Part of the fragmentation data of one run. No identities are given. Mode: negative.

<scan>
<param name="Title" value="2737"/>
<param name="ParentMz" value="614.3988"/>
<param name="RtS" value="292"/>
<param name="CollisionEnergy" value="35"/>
<mz>180.1072 243.9625 321.1784 333.8024 382.6778 408.0596 552.7051</mz>
<RelativeIntensity>80 86 80 89 100 93 89</RelativeIntensity>
</scan>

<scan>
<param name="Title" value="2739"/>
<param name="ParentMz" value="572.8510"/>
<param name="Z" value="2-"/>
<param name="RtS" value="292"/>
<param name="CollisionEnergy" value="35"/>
<mz>147.2913 147.3103 147.3199 147.3287 164.9264 173.4083 174.9553 368.8891 375.2059 526.3377</mz>
<RelativeIntensity>19 59 29 21 22 100 22 22 19 21</RelativeIntensity>
</scan>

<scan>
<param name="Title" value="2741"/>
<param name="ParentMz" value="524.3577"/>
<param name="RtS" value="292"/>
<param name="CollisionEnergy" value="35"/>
<mz>71.2928 72.9772 109.4889 123.3455 124.7827 173.4023 173.4118</mz>
<RelativeIntensity>16 15 16 19 18 100 58</RelativeIntensity>
</scan>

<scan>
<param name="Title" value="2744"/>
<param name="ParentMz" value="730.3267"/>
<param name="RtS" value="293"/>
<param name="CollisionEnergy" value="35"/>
<mz>100.9336 115.9207 124.0530 158.9755 444.2552 462.2877 552.3391 576.6699 594.3880 684.4360</mz>
<RelativeIntensity>43 40 24 36 24 69 79 24 71 100</RelativeIntensity>
</scan>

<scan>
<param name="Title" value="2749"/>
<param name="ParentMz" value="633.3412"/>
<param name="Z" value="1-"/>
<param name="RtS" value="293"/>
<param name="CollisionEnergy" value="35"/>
<mz>89.6240 91.1913 97.5498 99.9177 173.4021 173.4115 186.4594 309.0461</mz>
<RelativeIntensity>16 18 20 19 100 66 17 16</RelativeIntensity>
</scan>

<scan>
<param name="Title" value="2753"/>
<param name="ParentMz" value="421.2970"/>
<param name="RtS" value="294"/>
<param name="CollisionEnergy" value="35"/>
<mz>65.9309 74.0842 89.0238 101.9528 148.9563 216.9440 246.8336 284.9306 348.8723 375.2735</mz>
<RelativeIntensity>23 22 100 23 29 29 22 27 24 52</RelativeIntensity>
</scan>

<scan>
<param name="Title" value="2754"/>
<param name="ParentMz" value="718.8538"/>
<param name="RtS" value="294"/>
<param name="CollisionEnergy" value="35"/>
<mz>105.0076 126.8379 174.9563 188.7996 248.9790 258.0229 378.9193 459.6794 601.5861 629.8355</mz>
<RelativeIntensity>51 34 100 35 39 34 36 36 35 37</RelativeIntensity>
</scan>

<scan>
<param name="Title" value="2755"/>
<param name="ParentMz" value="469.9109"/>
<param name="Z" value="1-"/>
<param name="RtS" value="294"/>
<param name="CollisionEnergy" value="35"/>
<mz>94.9958 105.8926 129.9750 185.9641 187.0276 237.0991 272.9713 277.2961 280.1272 403.9527</mz>
<RelativeIntensity>35 36 100 32 31 37 32 38 37 32</RelativeIntensity>
</scan>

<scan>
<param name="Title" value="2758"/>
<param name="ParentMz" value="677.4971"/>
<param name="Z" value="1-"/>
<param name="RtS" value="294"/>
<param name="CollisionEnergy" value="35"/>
<mz>96.1337 100.9329 241.7744 254.9868 442.9405 675.9698</mz>
<RelativeIntensity>82 74 85 96 100 98</RelativeIntensity>
</scan>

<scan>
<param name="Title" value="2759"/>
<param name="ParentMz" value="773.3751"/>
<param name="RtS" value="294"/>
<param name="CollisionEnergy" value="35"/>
<mz>104.8606 148.0589 156.0010 158.9745 228.8505 360.2030 405.4023 456.0872 595.3853 624.6599</mz>
<RelativeIntensity>54 63 65 86 79 82 93 92 100 100</RelativeIntensity>
</scan>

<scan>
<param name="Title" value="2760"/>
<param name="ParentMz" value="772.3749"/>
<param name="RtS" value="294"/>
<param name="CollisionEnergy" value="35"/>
<mz>100.9331 115.9203 158.9573 158.9745 324.1966 375.9789 391.6686 462.2841 594.3821 726.4789</mz>
<RelativeIntensity>64 31 30 70 38 32 33 68 100 79</RelativeIntensity>
</scan>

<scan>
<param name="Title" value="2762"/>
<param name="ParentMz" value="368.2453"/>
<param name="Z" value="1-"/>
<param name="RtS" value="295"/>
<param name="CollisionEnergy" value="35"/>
<mz>62.9681 199.0451 224.0762 285.7323 296.0965 324.0916</mz>
<RelativeIntensity>18 27 80 18 54 100</RelativeIntensity>
</scan>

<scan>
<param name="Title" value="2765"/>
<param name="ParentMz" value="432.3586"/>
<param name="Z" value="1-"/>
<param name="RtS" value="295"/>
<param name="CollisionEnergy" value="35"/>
<mz>76.0603 122.9057 149.0603 327.8142 432.3590</mz>
<RelativeIntensity>11 11 14 12 100</RelativeIntensity>
</scan>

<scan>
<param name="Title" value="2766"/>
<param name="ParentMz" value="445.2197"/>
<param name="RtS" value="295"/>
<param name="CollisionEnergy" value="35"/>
<mz>68.9952 84.8957 96.1131 112.9850 302.1735 331.9572</mz>
<RelativeIntensity>32 6 5 100 6 5</RelativeIntensity>
</scan>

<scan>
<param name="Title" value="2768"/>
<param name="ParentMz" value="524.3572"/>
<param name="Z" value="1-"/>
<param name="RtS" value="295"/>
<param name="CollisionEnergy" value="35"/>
<mz>163.8381 220.9030 231.0194 308.3401 441.4042 502.1028</mz>
<RelativeIntensity>83 100 92 94 97 96</RelativeIntensity>
</scan>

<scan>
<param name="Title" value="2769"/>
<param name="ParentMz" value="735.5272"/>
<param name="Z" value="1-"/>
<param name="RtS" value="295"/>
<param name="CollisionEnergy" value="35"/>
<mz>111.9283 137.9528 168.0419 335.7220 388.8040 450.2183 665.9866 675.5051 697.8369</mz>
<RelativeIntensity>11 12 29 15 15 16 16 100 17</RelativeIntensity>
</scan>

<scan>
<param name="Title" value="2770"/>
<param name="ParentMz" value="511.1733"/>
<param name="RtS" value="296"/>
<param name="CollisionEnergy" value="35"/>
<mz>102.9563 112.9851 210.9991 238.8696 238.9305 306.9164 333.0718 345.2166 465.1360 465.1695</mz>
<RelativeIntensity>84 36 23 22 29 24 100 20 23 76</RelativeIntensity>
</scan>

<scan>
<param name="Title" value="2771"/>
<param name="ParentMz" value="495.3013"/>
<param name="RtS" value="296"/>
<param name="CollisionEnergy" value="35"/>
<mz>159.0022 164.8915 209.8878 210.7830 238.0174 278.7966 335.8386 351.0250</mz>
<RelativeIntensity>85 84 100 81 82 86 95 96</RelativeIntensity>
</scan>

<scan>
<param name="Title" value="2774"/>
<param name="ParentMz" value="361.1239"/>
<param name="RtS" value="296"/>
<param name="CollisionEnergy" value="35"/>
<mz>61.9878 67.0131 175.9261 278.1228</mz>
<RelativeIntensity>100 8 8 9</RelativeIntensity>
</scan>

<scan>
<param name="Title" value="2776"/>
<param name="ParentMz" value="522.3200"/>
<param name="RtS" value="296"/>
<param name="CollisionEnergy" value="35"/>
<mz>77.9706 85.0260 108.8660 112.9850 113.9883 236.2262 422.3250 464.2382 483.7964 518.8763</mz>
<RelativeIntensity>67 61 60 100 74 62 75 67 68 63</RelativeIntensity>
</scan>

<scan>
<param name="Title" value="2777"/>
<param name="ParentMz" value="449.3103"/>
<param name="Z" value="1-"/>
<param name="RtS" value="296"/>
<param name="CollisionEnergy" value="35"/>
<mz>95.9176 216.8704 227.0785 292.8080 295.8877 322.0641</mz>
<RelativeIntensity>74 81 88 100 84 87</RelativeIntensity>
</scan>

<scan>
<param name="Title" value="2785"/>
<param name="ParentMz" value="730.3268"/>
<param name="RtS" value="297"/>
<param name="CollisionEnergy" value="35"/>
<mz>100.9338 105.0255 158.9757 163.1282 462.2879 552.3403 585.7228 594.3861 684.4353</mz>
<RelativeIntensity>19 24 24 20 100 61 20 53 84</RelativeIntensity>
</scan>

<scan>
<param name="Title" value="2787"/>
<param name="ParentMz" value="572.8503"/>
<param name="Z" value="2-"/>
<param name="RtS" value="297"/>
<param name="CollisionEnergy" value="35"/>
<mz>147.3058 147.3155 147.3243 164.9267 173.4014 173.4108 443.1504 508.3293 593.6746 1118.7567</mz>
<RelativeIntensity>58 100 45 39 96 78 34 33 32 32</RelativeIntensity>
</scan>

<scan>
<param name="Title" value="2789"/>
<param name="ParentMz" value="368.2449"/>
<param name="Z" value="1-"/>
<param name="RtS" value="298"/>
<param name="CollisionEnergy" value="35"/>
<mz>62.0872 88.0222 105.0396 189.0266 199.0445 204.7571 224.0761 268.0669 296.0974 324.0915</mz>
<RelativeIntensity>18 19 19 18 42 19 56 21 69 100</RelativeIntensity>
</scan>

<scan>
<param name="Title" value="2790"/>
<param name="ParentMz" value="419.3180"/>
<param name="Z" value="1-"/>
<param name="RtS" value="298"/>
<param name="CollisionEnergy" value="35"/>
<mz>89.0238 173.1884 198.1715 199.9023 206.1675 260.0582 332.8174 357.2820 371.8943 399.8490</mz>
<RelativeIntensity>100 26 22 20 22 24 31 44 27 29</RelativeIntensity>
</scan>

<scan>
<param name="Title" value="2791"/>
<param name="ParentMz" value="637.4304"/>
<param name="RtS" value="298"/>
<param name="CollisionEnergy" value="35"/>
<mz>112.9851 137.1555 155.1064 190.0311 196.8499 310.2856</mz>
<RelativeIntensity>100 79 70 76 75 84</RelativeIntensity>
</scan>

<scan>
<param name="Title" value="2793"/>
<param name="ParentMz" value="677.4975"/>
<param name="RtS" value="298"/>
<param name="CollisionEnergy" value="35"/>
<mz>147.1526 202.2428 265.9350 347.9714 648.3644</mz>
<RelativeIntensity>78 88 89 87 100</RelativeIntensity>
</scan>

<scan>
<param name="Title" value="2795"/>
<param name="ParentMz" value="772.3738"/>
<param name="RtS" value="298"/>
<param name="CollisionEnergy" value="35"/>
<mz>100.9330 115.9201 158.9743 170.2123 242.1723 310.7892 462.2836 594.3817 726.4763 751.2535</mz>
<RelativeIntensity>58 36 100 30 29 36 43 63 54 35</RelativeIntensity>
</scan>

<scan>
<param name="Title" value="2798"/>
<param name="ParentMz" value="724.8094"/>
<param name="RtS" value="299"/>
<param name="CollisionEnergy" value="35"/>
<mz>83.8794 248.8996 381.8802 382.7158 384.8748 419.7363 450.0599 461.9674 462.4115 520.8461</mz>
<RelativeIntensity>61 100 63 60 86 70 60 60 63 63</RelativeIntensity>
</scan>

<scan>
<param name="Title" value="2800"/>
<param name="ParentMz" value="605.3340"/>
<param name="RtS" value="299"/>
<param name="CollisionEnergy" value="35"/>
<mz>100.9330 112.9851 115.9200 158.9747 165.1396 216.7894 243.9214 248.2392 488.0817 541.1213</mz>
<RelativeIntensity>100 22 85 91 22 25 23 25 22 30</RelativeIntensity>
</scan>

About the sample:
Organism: Homo sapiens
Acquired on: Obitrap ID-X Tribrid
Study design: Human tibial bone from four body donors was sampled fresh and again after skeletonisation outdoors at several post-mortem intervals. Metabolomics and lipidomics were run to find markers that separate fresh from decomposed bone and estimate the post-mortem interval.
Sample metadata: method: HILIC, negative ESI, metabolomics; clinical group: deceased body donor; time: 2-10 days (fresh, pre-placement); decomposition stage: Fresh; material: tibial bone
Title: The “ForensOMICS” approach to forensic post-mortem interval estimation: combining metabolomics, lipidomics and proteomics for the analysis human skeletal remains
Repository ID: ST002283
